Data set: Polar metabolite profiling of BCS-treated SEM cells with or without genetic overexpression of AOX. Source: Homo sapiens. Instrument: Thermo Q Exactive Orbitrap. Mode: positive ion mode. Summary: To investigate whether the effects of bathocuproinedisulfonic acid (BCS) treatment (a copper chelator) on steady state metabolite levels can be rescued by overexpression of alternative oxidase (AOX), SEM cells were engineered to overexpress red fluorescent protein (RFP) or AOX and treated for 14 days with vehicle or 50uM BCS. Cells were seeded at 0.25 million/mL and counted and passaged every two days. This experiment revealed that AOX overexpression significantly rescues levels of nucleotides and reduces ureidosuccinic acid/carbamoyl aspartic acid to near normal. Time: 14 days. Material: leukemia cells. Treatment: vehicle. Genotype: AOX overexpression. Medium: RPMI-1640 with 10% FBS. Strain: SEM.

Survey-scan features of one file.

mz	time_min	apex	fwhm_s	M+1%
652.048	10.22	2.0e5	15	-
324.057	10.22	1.5e5	11	-
186.062	10.22	1.4e5	15	-
348.068	10.22	1.3e5	18	-
293.097	10.22	9.7e4	14	-
298.076	10.22	9.5e4	11	-
255.064	10.22	9.1e4	12	-
286.116	10.22	6.2e4	32	-
426.988	10.22	5.7e4	14	-
112.050	10.22	4.8e4	14	-
615.148	10.24	2.1e5	11	-
322.015	10.24	1.2e5	20	-
75.100	10.24	1.1e5	429	-
284.196	10.24	1.1e5	38	-
360.112	10.24	9.7e4	20	-
208.044	10.24	6.0e4	17	-
154.086	10.24	4.2e4	199	-
760.210	10.24	3.5e4	455	-
365.066	10.27	1.6e5	24	-
276.118	10.27	1.6e5	23	-
188.128	10.27	4.9e4	469	-
365.103	10.27	4.7e4	32	-
159.157	10.27	4.4e4	38	-
428.273	10.27	3.3e4	18	-
384.293	10.27	3.3e4	209	-
275.086	10.29	1.6e5	15	-
236.998	10.29	5.5e4	14	-
115.111	10.29	3.7e4	23	-
757.079	10.32	2.6e5	12	25
235.092	10.32	1.0e5	12	-
241.030	10.32	9.0e4	11	-
174.998	10.32	6.1e4	26	-
156.102	10.32	4.4e4	460	-
779.062	10.32	3.5e4	6	-
173.055	10.32	3.4e4	14	-
248.041	10.35	4.6e4	8	-
213.048	10.35	4.5e4	8	-
222.029	10.35	3.2e4	17	-
88.112	10.37	4.7e5	113	-
231.010	10.37	3.0e5	11	-
277.138	10.37	1.2e5	9	-
187.071	10.37	7.3e4	14	-
414.075	10.37	7.1e4	11	-
262.150	10.37	5.8e4	12	-
347.165	10.37	5.5e4	11	-
271.026	10.37	5.3e4	11	-
176.139	10.37	5.2e4	34	-
296.044	10.37	4.7e4	20	-
246.984	10.37	4.4e4	9	-
164.143	10.37	3.8e4	244	-
209.003	10.40	1.4e5	12	-
252.992	10.40	7.8e4	14	-
204.134	10.40	6.3e4	20	-
190.992	10.40	4.5e4	6	-
363.051	10.40	3.2e4	11	-
274.974	10.42	4.4e4	11	-
156.987	10.42	3.9e4	17	-
349.052	10.45	6.4e4	11	-
137.046	10.45	3.4e4	11	-
289.161	10.45	3.2e4	9	-
232.140	10.47	1.9e5	17	-
268.102	10.47	4.4e4	18	-
165.051	10.47	3.9e4	15	-
223.096	10.47	3.5e4	18	-
221.076	10.50	2.0e5	15	-
243.964	10.50	4.5e4	11	-
145.170	10.50	3.2e4	21	-
125.107	10.50	3.2e4	26	-
129.138	10.52	1.6e5	21	-
221.003	10.52	4.9e4	9	-
390.062	10.52	4.7e4	29	-
142.026	10.52	4.6e4	18	-
403.012	10.58	3.3e4	8	-
71.085	10.58	3.2e4	21	-
194.117	10.60	1.5e5	481	-
245.112	10.60	1.2e5	11	-
262.102	10.60	1.2e5	32	28
89.107	10.60	1.2e5	21	-
285.093	10.60	8.9e4	18	-
110.071	10.60	8.3e4	40	-
177.159	10.60	6.5e4	131	-
252.997	10.60	3.9e4	20	-
335.072	10.63	4.2e5	11	11
118.079	10.63	2.3e5	34	-
214.032	10.63	1.6e5	15	-
184.080	10.63	1.4e5	9	-
184.081	10.63	1.4e5	11	-
475.093	10.63	1.2e5	11	-
244.066	10.63	1.1e5	15	-
319.159	10.63	1.1e5	11	-
357.054	10.63	1.0e5	12	-
170.057	10.63	9.9e4	14	-
250.050	10.63	9.2e4	17	-
243.026	10.63	7.6e4	11	-
324.091	10.63	6.0e4	31	-
260.043	10.63	5.3e4	14	-
342.101	10.63	3.6e4	21	-
270.069	10.63	3.6e4	8	-
380.046	10.63	3.3e4	9	-
354.037	10.63	3.2e4	6	-
113.071	10.63	3.2e4	21	-
234.076	10.65	4.1e5	14	-
281.029	10.65	3.7e5	9	-
290.145	10.65	3.7e5	9	10
232.042	10.65	3.6e5	15	-
248.087	10.65	2.1e5	12	-
230.026	10.65	1.6e5	12	-
383.114	10.65	1.6e5	9	-
391.100	10.65	1.6e5	9	-
164.084	10.65	1.0e5	32	-
868.129	10.65	1.0e5	11	-
387.068	10.65	9.1e4	8	-
124.999	10.65	8.5e4	15	-
385.001	10.65	7.9e4	11	-
283.018	10.65	7.6e4	11	-
307.025	10.65	7.3e4	14	-
297.002	10.65	6.9e4	12	-
402.031	10.65	6.0e4	15	-
246.000	10.65	5.8e4	12	-
383.101	10.65	5.5e4	11	-
219.026	10.65	5.5e4	8	-
263.049	10.65	5.0e4	11	-
386.990	10.65	4.9e4	9	-
301.069	10.65	4.3e4	12	-
134.044	10.65	3.5e4	11	-
223.063	10.65	3.4e4	43	-
443.058	10.65	3.2e4	11	-
261.120	10.68	1.1e5	15	-
172.116	10.68	8.7e4	73	-
233.026	10.68	8.1e4	12	-
337.060	10.68	7.8e4	9	-
338.075	10.68	7.8e4	9	-
301.015	10.68	7.4e4	14	-
134.027	10.68	6.9e4	9	-
386.144	10.68	6.5e4	8	-
245.056	10.68	5.9e4	12	-
164.091	10.68	5.6e4	40	-
337.030	10.68	5.4e4	24	-
365.008	10.68	5.1e4	11	-
398.991	10.68	4.9e4	8	-
198.097	10.68	4.7e4	9	-
127.061	10.68	3.8e4	49	-
178.107	10.68	3.7e4	50	-
308.089	10.68	3.4e4	9	-
413.264	10.68	3.2e4	11	-
184.048	10.70	2.6e5	11	-
262.139	10.70	1.5e5	11	-
263.040	10.70	4.1e4	14	-
832.235	10.70	3.9e4	60	-
155.129	10.70	3.2e4	20	-
299.036	10.73	3.4e5	9	-
304.160	10.73	1.2e5	11	-
315.010	10.73	8.6e4	9	-
277.054	10.75	1.1e5	11	-
142.948	10.75	1.1e5	17	-
347.056	10.75	5.9e4	21	-
178.992	10.75	5.0e4	9	-
231.097	10.78	4.2e5	6	-
505.068	10.78	2.8e5	6	-
258.109	10.78	1.4e5	9	-
167.081	10.78	5.8e4	43	-
289.053	10.78	5.7e4	21	-
171.076	10.78	4.5e4	28	-
204.086	10.78	4.3e4	9	-
500.023	10.78	3.2e4	12	-
322.111	10.80	9.6e4	11	-
101.107	10.80	3.2e4	23	-
447.065	10.83	1.1e5	11	-
389.128	10.83	5.6e4	11	-
324.057	10.83	5.3e4	9	-
221.138	10.83	4.9e4	470	-
89.079	10.83	3.8e4	87	-
309.039	10.86	5.5e4	136	-
482.995	10.88	1.3e5	11	-
461.000	10.88	8.2e4	8	-
414.949	10.88	6.8e4	9	-
276.154	10.88	5.4e4	9	-
252.992	10.91	4.3e5	11	7
181.008	10.91	2.5e5	11	-
273.036	10.91	1.4e5	17	-
205.081	10.91	1.0e5	11	-
268.966	10.91	1.0e5	11	-
174.039	10.91	9.5e4	27	-
454.996	10.91	8.0e4	9	-
476.977	10.91	6.7e4	9	-
165.051	10.91	6.5e4	27	-
468.998	10.91	6.1e4	6	-
200.040	10.91	6.0e4	14	-
313.028	10.91	4.8e4	12	-
392.967	10.91	4.6e4	8	-
196.982	10.91	4.3e4	8	-
241.066	10.91	3.9e4	11	-
246.984	10.93	2.2e5	11	-
447.016	10.93	1.0e5	8	-
360.138	10.93	5.6e4	11	-
254.086	10.93	4.7e4	6	-
174.992	10.93	4.6e4	169	-
193.133	10.93	4.4e4	438	-
462.991	10.93	4.3e4	6	-
130.122	10.93	4.2e4	187	-
225.071	10.93	4.2e4	8	-
208.045	10.93	3.4e4	8	-
161.096	10.93	3.3e4	15	-
686.193	10.93	3.2e4	14	-
226.055	10.96	3.6e5	9	-
210.060	10.96	3.1e5	9	-
442.061	10.96	9.2e4	9	-
365.080	10.96	6.1e4	24	-
184.066	10.96	5.1e4	14	-
260.196	10.96	5.0e4	15	-
190.034	10.96	4.2e4	6	-
489.083	10.96	3.7e4	9	-
775.943	10.98	4.6e4	23	-
212.105	10.98	3.5e4	11	-
180.102	10.98	3.4e4	202	-
589.041	11.01	1.7e5	17	-
759.966	11.01	1.7e5	24	31
567.966	11.01	1.3e5	21	-
81.998	11.01	3.6e4	11	-
383.216	11.01	3.5e4	17	-
627.944	11.03	2.6e5	20	24
753.962	11.03	1.5e5	20	22
97.991	11.03	1.4e5	52	-
507.961	11.03	6.5e4	11	-
216.017	11.03	5.3e4	20	-
212.084	11.03	4.2e4	26	-
326.252	11.03	4.0e4	445	-
197.153	11.03	3.4e4	107	-
403.303	11.03	3.2e4	69	-
589.006	11.06	3.5e5	15	27
139.018	11.06	1.5e5	57	-
97.028	11.06	1.1e5	12	-
586.973	11.06	8.8e4	20	-
97.026	11.06	6.5e4	12	-
525.029	11.06	5.3e4	12	-
368.262	11.06	3.8e4	353	-
183.078	11.06	3.6e4	28	-
227.164	11.06	3.3e4	17	-
112.075	11.06	3.2e4	58	-
546.999	11.08	2.0e5	14	26
567.058	11.08	1.1e5	12	-
194.084	11.08	8.9e4	32	-
508.031	11.08	8.9e4	14	-
911.999	11.08	8.2e4	12	-
560.921	11.08	4.4e4	11	-
313.174	11.08	4.4e4	189	-
128.107	11.08	3.3e4	405	-
348.068	11.11	2.5e5	23	12
545.950	11.11	9.4e4	21	-
382.076	11.11	7.3e4	18	-
164.128	11.11	7.3e4	35	-
426.989	11.11	5.5e4	18	-
552.955	11.11	5.4e4	23	-
211.132	11.11	4.0e4	443	-
247.093	11.11	3.9e4	17	-
705.997	11.11	3.4e4	9	-
191.066	11.13	1.1e5	18	-
391.042	11.16	1.7e5	14	-
281.098	11.16	5.8e4	44	-
137.059	11.16	3.6e4	60	-
237.195	11.16	3.2e4	92	-
551.952	11.19	1.9e5	38	-
266.088	11.19	4.8e4	40	-
177.050	11.21	1.9e5	11	-
134.045	11.21	1.6e5	11	-
303.046	11.21	1.1e5	14	-
589.949	11.21	5.3e4	26	-
364.064	11.21	5.3e4	11	-
538.083	11.21	5.0e4	8	-
567.926	11.21	3.5e4	27	-
199.032	11.24	1.9e5	9	-
649.925	11.24	3.4e4	21	-
330.028	11.26	4.8e4	28	-
319.112	11.29	8.8e4	11	-
284.098	11.29	4.5e4	58	-
268.966	11.29	4.2e4	31	-
375.112	11.31	9.3e4	11	-
362.117	11.31	9.3e4	12	-
427.093	11.31	6.4e4	11	-
744.077	11.31	5.5e4	11	-
434.104	11.31	4.9e4	9	-
450.017	11.31	4.7e4	43	-
431.100	11.34	2.2e5	12	-
175.180	11.34	9.0e4	29	-
366.148	11.34	4.0e4	6	-
363.149	11.36	1.7e5	9	-
175.144	11.36	1.7e5	14	-
408.159	11.36	6.1e4	9	-
299.111	11.36	4.7e4	86	-
538.163	11.36	4.2e4	80	-
377.164	11.36	3.5e4	18	-
343.052	11.39	4.7e5	11	13
631.165	11.39	2.3e5	9	-
287.086	11.39	8.3e4	9	-
158.044	11.39	4.4e4	8	-
87.104	11.39	4.0e4	92	-
196.982	11.39	4.0e4	26	-
296.044	11.39	3.7e4	61	-
120.044	11.42	3.3e4	57	-
482.995	11.44	4.8e4	26	-
263.086	11.44	3.2e4	11	-
404.023	11.47	1.1e5	15	-
206.055	11.47	4.2e4	48	-
262.138	11.47	3.5e4	9	-
290.145	11.49	8.0e4	14	-
399.142	11.49	3.5e4	46	-
181.008	11.52	2.4e5	26	-
484.275	11.54	1.0e5	14	27
142.948	11.54	4.4e4	38	-
180.086	11.57	2.8e5	75	-
129.138	11.57	6.7e4	38	-
89.107	11.57	6.1e4	43	-
102.091	11.57	4.0e4	454	-
505.069	11.57	3.4e4	12	-
203.150	11.59	4.9e5	17	8
243.964	11.59	9.4e4	18	-
648.130	11.59	4.9e4	12	-
308.278	11.59	3.4e4	38	-
250.050	11.59	3.3e4	31	-
746.093	11.62	2.0e5	12	27
645.126	11.62	1.3e5	14	26
340.079	11.62	5.7e4	11	-
617.691	11.62	4.7e4	66	-
768.072	11.65	3.5e4	9	-
618.067	11.67	1.4e5	58	-
706.362	11.67	8.4e4	20	-
740.005	11.67	6.7e4	14	-
761.982	11.67	4.6e4	8	-
617.942	11.70	1.6e5	57	-
174.997	11.70	1.4e5	15	-
706.219	11.70	1.1e5	72	-
211.018	11.70	1.0e5	14	-
255.008	11.70	8.9e4	14	-
238.037	11.70	7.5e4	8	-
358.980	11.70	3.2e4	9	-
193.008	11.72	5.8e4	14	-
988.308	11.72	3.8e4	18	-
618.193	11.75	1.1e5	58	-
189.179	11.75	5.5e4	43	-
487.027	11.75	3.8e4	9	-
236.051	11.77	3.5e4	8	-
195.025	11.80	1.1e5	11	-
134.966	11.80	4.4e4	12	-
125.038	11.80	4.1e4	74	-
211.002	11.80	3.6e4	8	-
146.165	11.83	2.4e5	35	-
590.087	11.83	9.5e4	12	-
205.154	11.83	5.1e4	9	-
823.757	11.83	4.2e4	40	-
156.948	11.83	4.2e4	9	-
164.103	11.83	3.3e4	14	-
613.153	11.85	5.0e5	12	27
616.156	11.85	1.6e5	12	-
277.102	11.85	1.4e5	9	-
705.933	11.85	1.0e5	37	-
635.137	11.85	6.9e4	12	-
248.076	11.85	6.6e4	12	-
259.092	11.85	4.0e4	8	-
374.972	11.85	3.9e4	12	-
476.077	11.85	3.3e4	6	-
619.160	11.88	2.6e5	9	17
454.095	11.88	1.5e5	9	-
157.170	11.88	1.2e5	108	-
278.086	11.88	3.9e4	8	-
308.090	11.88	3.4e4	17	-
433.037	11.88	3.3e4	9	-
428.081	11.90	1.4e5	14	-
410.071	11.90	6.5e4	15	-
322.075	11.90	4.2e4	9	-
427.085	11.90	3.8e4	12	-
988.508	11.90	3.3e4	31	-
263.087	11.93	2.8e5	12	-
245.076	11.93	1.2e5	12	-
618.318	11.93	7.7e4	74	-
708.504	11.93	4.6e4	100	-
142.938	11.95	1.6e5	12	-
262.887	11.95	6.4e4	8	-
164.920	11.95	5.9e4	12	-
271.053	11.95	3.6e4	8	-
249.071	11.98	1.6e5	11	-
215.081	12.00	7.2e4	11	-
621.933	12.00	5.9e4	9	-
523.970	12.03	2.2e5	15	23
506.958	12.03	1.9e5	32	-
528.925	12.03	9.7e4	20	27
990.909	12.03	6.2e4	9	-
412.106	12.03	5.9e4	6	-
97.026	12.03	5.0e4	18	-
988.307	12.03	3.4e4	12	-
340.061	12.03	3.2e4	9	-
547.971	12.06	4.5e5	15	23
384.075	12.06	2.4e5	14	15
444.029	12.06	2.1e5	25	12
524.954	12.06	9.0e4	17	-
528.940	12.06	8.8e4	15	-
563.945	12.06	8.7e4	18	-
175.180	12.06	8.6e4	54	-
97.028	12.06	5.6e4	18	-
569.950	12.06	4.1e4	18	-
561.965	12.06	3.9e4	18	-
